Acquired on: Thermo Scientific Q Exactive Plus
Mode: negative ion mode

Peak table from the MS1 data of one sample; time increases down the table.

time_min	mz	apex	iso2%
14.61	473.3129	1.9e5	-
14.61	483.2733	1.4e5	-
14.61	512.3236	1.2e5	-
14.61	497.2190	9.6e4	-
14.61	212.9375	8.4e4	-
14.61	453.3705	3.0e5	-
14.61	251.9485	1.8e5	-
14.61	492.3816	1.8e5	-
14.61	202.9087	1.4e5	-
14.62	327.2911	2.4e5	-
14.63	549.2878	2.4e5	5
14.63	588.2985	2.2e5	-
14.63	145.0518	1.3e5	-
14.63	83.0252	1.1e5	-
14.63	131.0359	8.4e4	-
14.65	388.3076	1.0e5	-
14.65	566.3164	1.6e5	8
14.67	303.2334	1.6e5	-
14.67	458.3606	1.1e5	-
14.68	441.3702	4.4e5	5
14.68	480.3812	2.7e5	3
14.68	113.9263	1.2e5	-
14.68	470.3605	1.2e5	-
14.69	453.3703	4.7e5	5
14.69	492.3812	2.8e5	8
14.70	106.0411	3.2e5	-
14.71	107.0364	9.7e4	-
14.71	491.3596	8.7e4	-
14.72	124.0017	5.7e5	-
14.74	639.4960	2.5e5	10
14.74	607.3858	1.4e5	8
14.74	329.2490	3.0e5	3
14.74	429.1742	1.8e5	-
14.75	99.9259	3.9e5	-
14.75	392.3174	1.2e5	-
14.76	341.1429	3.0e5	-
14.76	785.6022	8.6e4	-
14.77	169.0257	8.1e5	1
14.79	113.9263	2.5e5	-
14.79	398.1326	9.2e4	31
14.82	124.0017	5.8e5	-
14.82	101.9809	3.3e5	-
14.83	452.3175	1.1e5	-
14.84	116.9211	3.9e5	-
14.84	484.3761	1.5e5	-
14.84	467.3860	1.0e5	8
14.84	473.3125	8.3e4	-
14.85	431.3169	1.4e5	-
14.87	379.1586	2.6e5	-
14.87	429.1953	2.5e5	-
14.87	397.2268	2.0e5	4
14.87	365.2468	1.3e5	-
14.87	586.5057	1.2e5	10
14.87	475.3434	1.1e5	-
14.87	561.3648	1.1e5	-
14.87	132.8680	1.0e5	-
14.87	341.1429	9.5e4	-
14.88	354.3018	1.6e5	-
14.88	107.0364	1.4e5	-
14.89	606.2418	5.5e5	18
14.89	101.9809	3.4e5	-
14.89	479.3595	2.8e5	-
14.89	518.3707	1.6e5	-
14.89	484.3761	1.3e5	-
14.89	625.5165	1.2e5	7
14.89	503.2147	1.2e5	18
14.90	375.1852	2.5e5	-
14.90	506.3969	1.8e5	-
14.90	467.3859	1.7e5	-
14.90	418.3331	1.5e5	-
14.91	367.2645	9.4e4	-
14.92	298.0060	1.6e5	-
14.94	196.0366	2.1e5	-
14.94	168.9868	1.2e5	-
14.94	421.1907	9.5e4	-
14.95	124.0016	8.1e5	-
14.95	183.9345	6.7e5	-
14.95	101.9809	4.5e5	-
14.95	139.9447	1.3e5	-
14.95	251.9483	8.6e4	-
14.97	325.1845	9.4e5	4
14.97	101.9338	5.4e5	-
14.97	383.3534	4.6e5	4
14.97	99.9259	4.3e5	-
14.97	134.8948	2.4e5	-
14.97	98.9392	2.2e5	-
14.99	106.0411	9.4e5	-
14.99	405.1740	5.8e5	4
14.99	231.9319	4.1e5	-
14.99	305.2488	3.3e5	-
14.99	461.3640	1.5e5	-
14.99	377.2737	1.4e5	-
14.99	653.3016	1.4e5	11
14.99	187.9420	1.0e5	-
14.99	628.5524	8.4e4	-
14.99	134.8949	2.3e5	-
14.99	441.2529	9.9e4	-
15.02	380.3172	1.4e5	-
15.02	402.3015	1.2e5	-
15.02	145.0518	1.1e5	-
15.02	107.0364	9.9e4	-
15.02	173.9786	1.1e5	-
15.05	549.3648	2.2e5	-
15.05	588.3756	1.7e5	6
15.05	168.9868	1.2e5	-
15.06	106.0411	7.7e5	-
15.06	483.3154	3.3e5	3
15.06	298.0059	1.5e5	-
15.07	124.0016	6.4e5	-
15.07	101.9809	3.9e5	-
15.08	191.0076	3.3e5	-
15.10	368.3173	1.8e5	-
15.10	89.0245	1.3e5	-
15.12	106.0411	3.8e5	-
15.14	428.3172	1.1e5	5
15.16	134.8950	1.6e5	-
15.16	146.9661	1.5e5	-
15.16	445.3325	8.8e4	-
15.17	299.2593	3.5e5	3
15.18	106.0411	5.7e5	-
15.18	481.1573	1.5e5	14
15.20	411.3231	3.2e5	4
15.22	389.3024	4.0e5	-
15.22	106.0411	7.7e5	-
15.22	362.2834	5.9e5	32
15.24	394.3328	8.0e5	4
15.24	355.1585	4.7e5	-
15.24	355.3220	1.1e5	-
15.25	231.9319	5.8e5	-
15.25	463.3431	2.3e5	-
15.25	265.1482	1.7e5	-
15.25	493.3361	1.6e5	-
15.25	465.3046	1.6e5	-
15.25	255.2333	1.4e5	-
15.25	594.3960	1.1e5	-
15.25	311.1690	9.0e4	8
15.25	101.9338	7.3e5	-
15.25	116.9209	6.7e5	6
15.25	145.9237	4.7e5	-
15.25	98.9392	2.9e5	-
15.25	586.5056	2.4e5	7
15.25	339.2002	2.0e5	-
15.25	293.1797	1.9e5	4
15.25	142.9290	1.9e5	-
15.25	383.3533	1.4e5	-
15.25	187.9421	1.1e5	-
15.25	128.0354	1.0e5	-
15.25	107.0364	9.7e4	-
15.26	99.9259	4.5e5	3
15.26	481.1575	3.3e5	12
15.26	113.9262	2.9e5	-
15.26	616.5161	1.5e5	12
15.26	325.2752	1.1e5	-
15.26	132.9235	9.0e4	-
15.29	472.3759	1.0e5	-
15.30	84.9908	2.1e5	-
15.30	124.0016	3.3e5	-
15.30	101.9809	2.1e5	-
15.30	191.0077	1.4e5	-
15.31	183.9345	6.3e5	3
15.31	146.9661	1.4e5	-
15.34	719.5471	1.4e5	11
15.35	381.1740	4.1e5	-
15.35	281.2487	1.5e5	-
15.35	293.1794	1.1e5	-
15.37	327.2543	1.4e5	-
15.38	758.5796	1.3e5	14
15.38	124.0016	1.5e5	-
15.40	116.9209	6.3e5	-
15.40	107.0363	2.0e5	-
15.40	131.0364	1.5e5	-
15.40	90.0098	1.4e5	-
15.41	116.9285	7.9e5	-
15.41	673.5412	5.5e5	12
15.41	653.3014	1.7e5	12
15.41	265.1480	1.5e5	-
15.42	281.2486	3.3e5	-
15.42	467.2779	1.9e5	-
15.42	325.1844	1.7e5	6
15.42	447.3844	1.7e5	-
15.42	465.3044	1.3e5	-
15.42	483.3150	1.2e5	-
15.42	293.1794	1.0e5	-
15.42	493.3360	9.4e4	-
15.43	116.9209	6.6e5	-
15.43	381.1739	4.9e5	-
15.43	98.9392	2.3e5	-
15.44	337.2056	2.0e5	65
15.44	376.2163	1.4e5	-
15.46	84.9907	1.8e5	-
15.47	106.0411	6.5e5	-
15.47	124.0015	2.1e5	-
15.50	124.0016	3.5e5	-
15.50	84.9908	1.6e5	-
15.50	101.9809	1.3e5	-
15.53	169.0256	5.1e5	-
15.54	106.0411	5.8e5	-
15.57	101.9339	1.8e5	-
15.61	90.0097	1.4e5	-
15.61	131.0362	1.0e5	-
